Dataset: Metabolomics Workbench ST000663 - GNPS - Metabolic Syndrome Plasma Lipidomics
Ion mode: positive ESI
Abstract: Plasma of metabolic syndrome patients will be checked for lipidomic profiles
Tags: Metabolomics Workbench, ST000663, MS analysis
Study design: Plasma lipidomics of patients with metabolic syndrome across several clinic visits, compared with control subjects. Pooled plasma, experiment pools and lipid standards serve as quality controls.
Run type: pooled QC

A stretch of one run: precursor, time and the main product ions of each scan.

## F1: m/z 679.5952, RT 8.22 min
Mz 59.0629 Int 23
Mz 133.0802 Int 3
Mz 413.2662 Int 5
Mz 577.3135 Int 4
Mz 577.3360 Int 49
Mz 581.5468 Int 2
Mz 619.2536 Int 6
Mz 662.4701 Int 19
Mz 679.5854 Int 100

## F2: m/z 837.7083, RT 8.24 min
Mz 654.6127 Int 48
Mz 778.6027 Int 100

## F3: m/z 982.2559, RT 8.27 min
Mz 223.0633 Int 2
Mz 266.9984 Int 2
Mz 268.9760 Int 1
Mz 281.0507 Int 6
Mz 285.0085 Int 1
Mz 297.0821 Int 3
Mz 299.0614 Int 2
Mz 341.0175 Int 8
Mz 355.0692 Int 29
Mz 359.0268 Int 2
Mz 371.1005 Int 35
Mz 373.0795 Int 1
Mz 415.0352 Int 1
Mz 429.0874 Int 16
Mz 445.1186 Int 24
Mz 503.1034 Int 4
Mz 519.1371 Int 5
Mz 521.1170 Int 1
Mz 593.1522 Int 1
Mz 595.1308 Int 1
Mz 982.2510 Int 100

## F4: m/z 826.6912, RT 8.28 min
Mz 184.0738 Int 96
Mz 391.2759 Int 63
Mz 436.3416 Int 62
Mz 654.6116 Int 42
Mz 746.5626 Int 4
Mz 778.5735 Int 4
Mz 778.6171 Int 61
Mz 815.6580 Int 9
Mz 815.6691 Int 29
Mz 815.7025 Int 100

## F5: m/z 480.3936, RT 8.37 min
Mz 88.1134 Int 65
Mz 89.1169 Int 39
Mz 127.0683 Int 6
Mz 127.0841 Int 10
Mz 133.0131 Int 2
Mz 149.0454 Int 4
Mz 167.0569 Int 7
Mz 207.0320 Int 19
Mz 223.0635 Int 87
Mz 224.2793 Int 5
Mz 266.9981 Int 14
Mz 281.0507 Int 100
Mz 285.0172 Int 6
Mz 297.0860 Int 40
Mz 299.0616 Int 35
Mz 355.0703 Int 43
Mz 371.0954 Int 5
Mz 371.1132 Int 13
Mz 372.9840 Int 3
Mz 429.0930 Int 7
Mz 445.1273 Int 25
Mz 463.1313 Int 24
Mz 463.1418 Int 4
Mz 480.3887 Int 31

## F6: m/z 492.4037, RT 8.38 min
Mz 60.0845 Int 4
Mz 102.1284 Int 100
Mz 102.8677 Int 1
Mz 167.9959 Int 1
Mz 175.1031 Int 1
Mz 251.0456 Int 7
Mz 307.1098 Int 12
Mz 325.2177 Int 2
Mz 363.1712 Int 27
Mz 369.1941 Int 2
Mz 397.0813 Int 2
Mz 411.0900 Int 2
Mz 419.2273 Int 12
Mz 419.2472 Int 8
Mz 475.1906 Int 2
Mz 475.2682 Int 3
Mz 475.2953 Int 24
Mz 492.4005 Int 29

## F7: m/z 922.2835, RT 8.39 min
Mz 147.0645 Int 1
Mz 184.0748 Int 2
Mz 266.9981 Int 4
Mz 281.0509 Int 8
Mz 297.0793 Int 6
Mz 341.0022 Int 2
Mz 341.0144 Int 13
Mz 355.0698 Int 32
Mz 371.0988 Int 14
Mz 371.1175 Int 14
Mz 429.0835 Int 20
Mz 445.1094 Int 24
Mz 503.1031 Int 2
Mz 880.3069 Int 4
Mz 919.3938 Int 1
Mz 922.2891 Int 100

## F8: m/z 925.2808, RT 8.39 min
Mz 221.0750 Int 1
Mz 266.9984 Int 5
Mz 267.9999 Int 2
Mz 281.0524 Int 3
Mz 281.0615 Int 1
Mz 282.0494 Int 3
Mz 299.0542 Int 2
Mz 341.0171 Int 10
Mz 342.0127 Int 3
Mz 342.0258 Int 2
Mz 342.0467 Int 1
Mz 355.0696 Int 13
Mz 356.0699 Int 3
Mz 356.0891 Int 2
Mz 358.0647 Int 5
Mz 360.0236 Int 1
Mz 371.1006 Int 12
Mz 372.0961 Int 9
Mz 372.1184 Int 1
Mz 373.1039 Int 1
Mz 374.1028 Int 3
Mz 429.0858 Int 4
Mz 430.0901 Int 12
Mz 431.0847 Int 1
Mz 445.1204 Int 1
Mz 446.1044 Int 1
Mz 446.1176 Int 6
Mz 447.1074 Int 2
Mz 447.1356 Int 1
Mz 504.1102 Int 3
Mz 506.1022 Int 1
Mz 520.1285 Int 2
Mz 890.2285 Int 3
Mz 925.2748 Int 100

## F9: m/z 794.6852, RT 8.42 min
Mz 184.0726 Int 7
Mz 252.2644 Int 1
Mz 264.2682 Int 9
Mz 446.9865 Int 2
Mz 602.6211 Int 5
Mz 614.6231 Int 9
Mz 614.6401 Int 1
Mz 616.6231 Int 5
Mz 632.6214 Int 5
Mz 717.2913 Int 4
Mz 759.3964 Int 3
Mz 777.4846 Int 1
Mz 792.1013 Int 4
Mz 794.6744 Int 100

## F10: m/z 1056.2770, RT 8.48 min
Mz 223.0635 Int 1
Mz 267.0009 Int 1
Mz 281.0515 Int 3
Mz 297.0807 Int 1
Mz 299.0577 Int 1
Mz 341.0165 Int 3
Mz 355.0685 Int 13
Mz 359.0307 Int 1
Mz 371.1011 Int 18
Mz 429.0867 Int 8
Mz 445.1186 Int 13
Mz 503.1036 Int 3
Mz 519.1397 Int 2
Mz 667.1752 Int 1
Mz 1056.2698 Int 100

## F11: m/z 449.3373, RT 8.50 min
Mz 59.0627 Int 70
Mz 59.4190 Int 1
Mz 388.9904 Int 10
Mz 449.3342 Int 100

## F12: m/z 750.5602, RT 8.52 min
Mz 88.1137 Int 12
Mz 163.0765 Int 1
Mz 343.1461 Int 2
Mz 343.1591 Int 1
Mz 431.3390 Int 1
Mz 628.2554 Int 3
Mz 670.6182 Int 13
Mz 750.5557 Int 100

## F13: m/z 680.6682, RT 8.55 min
Mz 59.0619 Int 2
Mz 383.1433 Int 2
Mz 383.3144 Int 1
Mz 407.3138 Int 2
Mz 409.3476 Int 1
Mz 435.3547 Int 1
Mz 439.2061 Int 3
Mz 495.2664 Int 22
Mz 551.3275 Int 25
Mz 575.4990 Int 3
Mz 607.3895 Int 30
Mz 663.4497 Int 100
Mz 680.6651 Int 7

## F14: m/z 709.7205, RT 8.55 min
Mz 88.1132 Int 25
Mz 236.2422 Int 4
Mz 604.5907 Int 29
Mz 619.5002 Int 7
Mz 709.7123 Int 100

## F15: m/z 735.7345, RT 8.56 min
Mz 88.1136 Int 25
Mz 264.2709 Int 6
Mz 630.6119 Int 17
Mz 648.6342 Int 13
Mz 735.7313 Int 100

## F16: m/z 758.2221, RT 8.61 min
Mz 147.0658 Int 2
Mz 149.0447 Int 1
Mz 207.0316 Int 1
Mz 221.0843 Int 4
Mz 225.0425 Int 1
Mz 266.9989 Int 1
Mz 281.0514 Int 19
Mz 295.1032 Int 1
Mz 299.0606 Int 5
Mz 326.9667 Int 2
Mz 341.0178 Int 9
Mz 355.0699 Int 8
Mz 359.0282 Int 2
Mz 369.1210 Int 1
Mz 415.0357 Int 8
Mz 429.0881 Int 12
Mz 475.0021 Int 1
Mz 503.1065 Int 18
Mz 741.1934 Int 1
Mz 755.7824 Int 1
Mz 758.2194 Int 100

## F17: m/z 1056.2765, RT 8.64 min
Mz 223.0638 Int 1
Mz 266.9988 Int 1
Mz 281.0511 Int 4
Mz 285.0100 Int 1
Mz 297.0823 Int 2
Mz 299.0613 Int 1
Mz 341.0175 Int 5
Mz 355.0698 Int 19
Mz 359.0287 Int 1
Mz 371.1012 Int 27
Mz 415.0390 Int 1
Mz 429.0878 Int 12
Mz 445.1193 Int 18
Mz 503.1058 Int 3
Mz 519.1389 Int 3
Mz 593.1552 Int 1
Mz 1052.8658 Int 1
Mz 1056.2733 Int 100

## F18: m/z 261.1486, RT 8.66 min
Mz 98.9763 Int 100
Mz 99.9784 Int 22
Mz 116.9837 Int 4
Mz 157.0156 Int 16
Mz 158.9980 Int 37
Mz 159.9918 Int 16
Mz 159.9998 Int 11
Mz 178.0154 Int 17

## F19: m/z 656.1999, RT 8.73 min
Mz 207.0288 Int 44
Mz 223.0627 Int 65
Mz 225.0479 Int 4
Mz 266.9982 Int 14
Mz 267.0173 Int 14
Mz 281.0482 Int 47
Mz 297.0762 Int 36
Mz 299.0610 Int 5
Mz 309.0435 Int 20
Mz 355.0623 Int 44
Mz 355.0768 Int 39
Mz 361.1002 Int 5
Mz 371.1022 Int 38
Mz 383.3201 Int 39
Mz 411.3596 Int 35
Mz 439.3765 Int 100
Mz 467.4127 Int 18
Mz 503.1036 Int 51
Mz 637.6326 Int 14

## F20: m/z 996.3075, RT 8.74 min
Mz 223.0624 Int 1
Mz 266.9971 Int 1
Mz 267.0037 Int 1
Mz 281.0500 Int 6
Mz 285.0135 Int 2
Mz 297.0833 Int 1
Mz 299.0536 Int 1
Mz 341.0157 Int 8
Mz 355.0682 Int 27
Mz 359.0245 Int 2
Mz 371.0999 Int 26
Mz 415.0237 Int 1
Mz 415.0403 Int 1
Mz 429.0836 Int 17
Mz 445.1219 Int 16
Mz 503.0971 Int 1
Mz 503.1251 Int 1
Mz 517.1783 Int 1
Mz 519.1338 Int 5
Mz 658.5896 Int 1
Mz 667.1923 Int 1
Mz 978.2821 Int 1
Mz 996.3040 Int 100

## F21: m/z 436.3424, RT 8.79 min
Mz 149.0259 Int 100
Mz 167.0386 Int 8
Mz 169.9100 Int 5
Mz 271.9361 Int 3
Mz 271.9738 Int 6
Mz 279.1574 Int 12
Mz 289.9819 Int 11
Mz 293.1913 Int 4
Mz 332.9152 Int 4
Mz 333.9770 Int 4
Mz 365.2385 Int 16
Mz 391.2883 Int 52
Mz 401.2471 Int 12
Mz 419.3086 Int 17
Mz 436.3364 Int 26

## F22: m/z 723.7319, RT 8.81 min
Mz 59.0614 Int 1
Mz 59.0655 Int 2
Mz 88.1122 Int 13
Mz 102.1289 Int 4
Mz 175.1440 Int 4
Mz 260.2405 Int 1
Mz 300.2890 Int 1
Mz 319.2267 Int 3
Mz 320.2526 Int 2
Mz 327.0877 Int 2
Mz 355.2019 Int 3
Mz 369.3499 Int 28
Mz 370.3543 Int 30
Mz 370.3743 Int 5
Mz 434.2226 Int 2
Mz 453.2245 Int 2
Mz 551.3293 Int 2
Mz 580.3598 Int 15
Mz 618.6145 Int 6
Mz 663.4476 Int 13
Mz 688.5713 Int 5
Mz 706.4969 Int 100
Mz 723.7319 Int 42

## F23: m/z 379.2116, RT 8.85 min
Mz 98.9824 Int 10
Mz 149.0229 Int 11
Mz 154.9343 Int 18
Mz 172.9408 Int 31
Mz 196.9414 Int 14
Mz 214.9536 Int 100
Mz 232.9595 Int 12
Mz 256.9694 Int 41
Mz 257.0044 Int 53
Mz 257.9586 Int 5
Mz 258.9588 Int 31
Mz 258.9700 Int 19
Mz 260.9344 Int 5
Mz 274.9046 Int 17
Mz 274.9789 Int 17
Mz 292.8930 Int 12
Mz 316.9651 Int 6
Mz 318.9684 Int 6
Mz 318.9885 Int 6
Mz 319.0515 Int 18

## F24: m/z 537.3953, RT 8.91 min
Mz 147.0682 Int 1
Mz 148.0607 Int 1
Mz 149.0467 Int 1
Mz 221.0843 Int 1
Mz 280.1509 Int 1
Mz 281.0518 Int 7
Mz 282.0527 Int 11
Mz 299.0555 Int 3
Mz 305.0250 Int 2
Mz 326.9649 Int 1
Mz 327.9644 Int 2
Mz 342.0246 Int 1
Mz 390.9496 Int 1
Mz 415.0547 Int 1
Mz 416.0337 Int 6
Mz 417.1503 Int 3
Mz 435.0576 Int 1
Mz 503.1177 Int 2
Mz 504.1040 Int 13
Mz 519.1331 Int 2
Mz 520.1356 Int 4
Mz 537.3909 Int 100

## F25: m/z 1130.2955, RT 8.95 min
Mz 223.0625 Int 1
Mz 266.9986 Int 1
Mz 281.0515 Int 3
Mz 297.0817 Int 1
Mz 299.0614 Int 1
Mz 341.0175 Int 4
Mz 355.0695 Int 16
Mz 359.0271 Int 1
Mz 371.1013 Int 23
Mz 415.0367 Int 1
Mz 429.0881 Int 10
Mz 445.1194 Int 16
Mz 503.1058 Int 3
Mz 519.1365 Int 3
Mz 593.1584 Int 1
Mz 1130.2915 Int 100

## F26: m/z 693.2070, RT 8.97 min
Mz 73.0464 Int 5
Mz 147.0636 Int 5
Mz 149.0412 Int 1
Mz 207.0300 Int 21
Mz 209.0112 Int 7
Mz 223.0631 Int 65
Mz 225.0427 Int 17
Mz 265.0103 Int 12
Mz 266.9976 Int 16
Mz 281.0519 Int 77
Mz 285.0093 Int 3
Mz 285.0222 Int 7
Mz 295.0998 Int 3
Mz 297.0798 Int 28
Mz 299.0674 Int 21
Mz 324.9903 Int 5
Mz 341.0205 Int 41
Mz 355.0696 Int 100
Mz 355.0997 Int 2
Mz 371.1015 Int 60
Mz 415.0336 Int 10
Mz 429.0913 Int 51
Mz 429.1169 Int 4
Mz 445.1060 Int 5
Mz 445.1224 Int 8
Mz 503.1111 Int 21
Mz 519.1325 Int 14
Mz 571.2025 Int 4
Mz 572.7535 Int 2
Mz 593.1594 Int 11
Mz 630.8304 Int 9
Mz 632.9174 Int 9
Mz 633.0904 Int 9
Mz 674.6469 Int 7
Mz 693.2125 Int 46

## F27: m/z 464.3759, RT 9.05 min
Mz 74.0979 Int 94
Mz 88.1145 Int 10
Mz 138.9655 Int 3
Mz 149.0211 Int 26
Mz 149.0427 Int 22
Mz 181.0180 Int 10
Mz 207.0326 Int 31
Mz 223.0571 Int 4
Mz 223.0663 Int 19
Mz 229.9333 Int 4
Mz 326.9780 Int 4
Mz 342.0230 Int 13
Mz 343.0175 Int 50
Mz 359.9992 Int 14
Mz 361.9016 Int 9
Mz 429.0980 Int 29
Mz 429.3763 Int 20
Mz 431.0822 Int 9
Mz 447.1125 Int 100
Mz 464.3789 Int 36

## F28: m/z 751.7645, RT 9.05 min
Mz 88.1125 Int 68
Mz 89.1163 Int 4
Mz 102.1267 Int 3
Mz 163.0744 Int 4
Mz 278.2866 Int 3
Mz 343.1573 Int 4
Mz 646.6471 Int 13
Mz 652.6407 Int 3
Mz 664.6531 Int 4
Mz 710.3779 Int 100
Mz 751.7621 Int 78

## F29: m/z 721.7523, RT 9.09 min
Mz 59.0627 Int 11
Mz 88.1141 Int 19
Mz 314.1501 Int 8
Mz 350.3529 Int 3
Mz 369.3498 Int 8
Mz 370.3383 Int 11
Mz 392.2899 Int 6
Mz 563.4385 Int 7
Mz 579.5316 Int 18
Mz 580.5376 Int 100
Mz 580.5751 Int 7
Mz 686.6184 Int 4
Mz 721.7469 Int 31

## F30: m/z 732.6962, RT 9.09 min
Mz 88.1143 Int 11
Mz 121.0001 Int 1
Mz 184.0702 Int 3
Mz 715.5793 Int 12
Mz 732.7021 Int 100

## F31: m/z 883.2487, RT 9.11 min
Mz 69.0484 Int 11
Mz 184.0730 Int 1
Mz 230.2527 Int 12
Mz 281.0486 Int 11
Mz 355.0961 Int 15
Mz 356.0768 Int 5
Mz 357.0882 Int 4
Mz 371.0978 Int 2
Mz 761.1614 Int 11
Mz 823.3970 Int 3
Mz 883.2520 Int 100

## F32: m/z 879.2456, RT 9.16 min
Mz 59.0623 Int 5
Mz 184.0758 Int 9
Mz 207.0405 Int 3
Mz 223.0638 Int 33
Mz 225.0436 Int 4
Mz 265.0215 Int 5
Mz 266.9926 Int 5
Mz 267.0021 Int 6
Mz 281.0482 Int 38
Mz 297.0791 Int 15
Mz 299.0616 Int 9
Mz 341.0183 Int 43
Mz 355.0714 Int 97
Mz 359.0435 Int 12
Mz 371.1015 Int 83
Mz 429.0912 Int 64
Mz 445.1167 Int 36
Mz 445.1301 Int 9
Mz 445.1530 Int 3
Mz 506.7588 Int 5
Mz 519.1351 Int 2
Mz 578.5113 Int 9
Mz 579.5370 Int 8
Mz 605.5552 Int 14
Mz 818.5490 Int 8
Mz 879.2358 Int 100

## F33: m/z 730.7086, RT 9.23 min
Mz 88.1137 Int 8
Mz 173.1490 Int 7
Mz 207.0331 Int 13
Mz 223.0653 Int 34
Mz 225.0414 Int 12
Mz 257.2216 Int 6
Mz 266.9988 Int 24
Mz 267.9978 Int 7
Mz 281.0510 Int 56
Mz 297.0828 Int 19
Mz 299.0630 Int 8
Mz 341.0188 Int 40
Mz 342.0240 Int 8
Mz 355.0692 Int 86
Mz 356.0692 Int 24
Mz 367.3351 Int 7
Mz 369.3515 Int 100
Mz 371.0996 Int 61
Mz 372.1061 Int 18
Mz 429.0867 Int 32
Mz 430.0930 Int 11
Mz 445.1115 Int 19
Mz 445.1366 Int 11
Mz 446.1215 Int 10
Mz 503.1136 Int 17
Mz 665.3999 Int 7
Mz 665.4171 Int 21
Mz 679.4312 Int 9
Mz 683.4304 Int 8
Mz 695.4265 Int 11
Mz 695.4596 Int 8
Mz 695.5775 Int 21
Mz 713.4580 Int 15
Mz 713.5170 Int 14
Mz 713.6218 Int 10
Mz 730.7014 Int 74

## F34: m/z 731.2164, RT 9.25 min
Mz 73.0468 Int 12
Mz 88.1140 Int 10
Mz 102.1277 Int 8
Mz 207.0337 Int 15
Mz 223.0608 Int 27
Mz 223.0708 Int 9
Mz 224.0661 Int 9
Mz 266.9957 Int 23
Mz 268.0005 Int 15
Mz 281.0528 Int 95
Mz 282.0539 Int 29
Mz 282.0741 Int 8
Mz 297.0782 Int 30
Mz 298.0836 Int 16
Mz 299.0684 Int 8
Mz 341.0108 Int 19
Mz 341.0426 Int 22
Mz 342.0270 Int 17
Mz 343.0265 Int 9
Mz 355.0707 Int 98
Mz 356.0663 Int 59
Mz 357.0674 Int 13
Mz 369.3634 Int 27
Mz 371.0966 Int 76
Mz 371.2392 Int 9
Mz 372.0978 Int 50
Mz 373.0880 Int 18
Mz 373.1063 Int 15
Mz 429.0967 Int 39
Mz 445.1121 Int 38
Mz 445.1316 Int 20
Mz 567.0656 Int 15
Mz 624.9434 Int 16
Mz 670.7515 Int 8
Mz 695.1540 Int 12
Mz 731.2197 Int 100

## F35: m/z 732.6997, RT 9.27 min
Mz 88.1131 Int 17
Mz 184.0720 Int 1
Mz 367.3335 Int 1
Mz 634.6423 Int 1
Mz 645.5973 Int 1
Mz 647.5669 Int 1
Mz 697.5757 Int 1
Mz 697.6114 Int 1
Mz 732.6946 Int 100

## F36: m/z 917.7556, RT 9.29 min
Mz 223.0634 Int 26
Mz 266.9999 Int 17
Mz 281.0483 Int 36
Mz 282.0530 Int 18
Mz 297.0830 Int 20
Mz 299.0573 Int 8
Mz 341.0169 Int 30
Mz 342.0177 Int 13
Mz 355.0706 Int 100
Mz 356.0703 Int 44
Mz 357.0654 Int 29
Mz 359.0304 Int 12
Mz 371.1002 Int 96
Mz 372.0992 Int 51
Mz 373.0977 Int 26
Mz 429.0865 Int 38
Mz 430.0856 Int 17
Mz 431.0859 Int 19
Mz 445.1142 Int 33
Mz 446.1195 Int 24
Mz 447.1144 Int 17
Mz 503.1035 Int 11
Mz 504.1031 Int 9
Mz 588.2023 Int 11
Mz 602.5078 Int 12
Mz 750.4709 Int 11
Mz 768.4888 Int 13
Mz 822.4708 Int 38
Mz 832.5735 Int 8
Mz 840.4797 Int 70
Mz 852.5248 Int 55
Mz 857.4292 Int 14
Mz 864.5530 Int 18
Mz 882.5544 Int 35
Mz 882.7601 Int 40
Mz 899.5445 Int 8

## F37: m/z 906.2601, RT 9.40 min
Mz 147.0651 Int 1
Mz 207.0317 Int 1
Mz 221.0839 Int 5
Mz 225.0423 Int 1
Mz 239.0943 Int 1
Mz 266.9991 Int 1
Mz 281.0503 Int 6
Mz 295.1022 Int 2
Mz 299.0609 Int 1
Mz 341.0169 Int 7
Mz 355.0693 Int 20
Mz 359.0273 Int 2
Mz 369.1208 Int 1
Mz 400.9826 Int 1
Mz 415.0352 Int 2
Mz 429.0873 Int 28
Mz 489.0540 Int 1
Mz 503.1037 Int 3
Mz 577.1227 Int 1
Mz 651.1411 Int 1
Mz 889.2290 Int 2
Mz 903.3431 Int 1
Mz 906.2542 Int 100

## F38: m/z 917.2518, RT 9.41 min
Mz 149.0490 Int 15
Mz 207.0286 Int 14
Mz 221.0807 Int 14
Mz 223.0612 Int 8
Mz 225.0417 Int 14
Mz 281.0539 Int 32
Mz 341.0105 Int 17
Mz 341.0324 Int 6
Mz 342.0306 Int 6
Mz 355.0742 Int 63
Mz 356.0767 Int 14
Mz 357.0560 Int 6
Mz 359.0272 Int 9
Mz 371.0983 Int 38
Mz 371.1217 Int 9
Mz 372.1035 Int 22
Mz 373.0947 Int 8
Mz 400.9737 Int 11
Mz 415.0291 Int 15
Mz 429.0883 Int 55
Mz 430.0832 Int 16
Mz 445.1264 Int 30
Mz 445.5263 Int 7
Mz 504.0999 Int 10
Mz 510.5211 Int 10
Mz 521.1388 Int 7
Mz 599.4880 Int 15
Mz 599.5124 Int 19
Mz 603.5396 Int 5
Mz 617.5302 Int 11
Mz 625.4977 Int 8
Mz 839.4728 Int 21
Mz 851.5123 Int 19
Mz 854.0171 Int 6
Mz 881.7612 Int 100
Mz 917.2426 Int 53

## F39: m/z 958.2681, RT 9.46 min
Mz 69.0487 Int 7
Mz 88.1118 Int 2
Mz 223.0583 Int 3
Mz 225.0536 Int 2
Mz 281.0662 Int 1
Mz 282.0573 Int 1
Mz 342.0246 Int 2
Mz 355.0656 Int 9
Mz 356.0702 Int 4
Mz 357.0701 Int 2
Mz 359.0696 Int 5
Mz 371.1044 Int 5
Mz 373.1009 Int 11
Mz 374.0875 Int 2
Mz 375.0951 Int 3
Mz 429.0844 Int 6
Mz 429.3592 Int 5
Mz 431.0952 Int 3
Mz 445.1146 Int 10
Mz 447.1133 Int 1
Mz 448.1300 Int 1
Mz 503.1032 Int 3
Mz 567.5546 Int 2
Mz 818.0523 Int 3
Mz 898.0458 Int 3
Mz 906.7603 Int 2
Mz 958.2646 Int 100

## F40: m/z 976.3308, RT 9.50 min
Mz 88.1133 Int 61
Mz 341.0169 Int 13
Mz 355.0930 Int 4
Mz 371.0885 Int 4
Mz 911.4781 Int 3
Mz 916.1092 Int 7
Mz 940.1609 Int 14
Mz 940.7150 Int 14
Mz 976.3233 Int 100
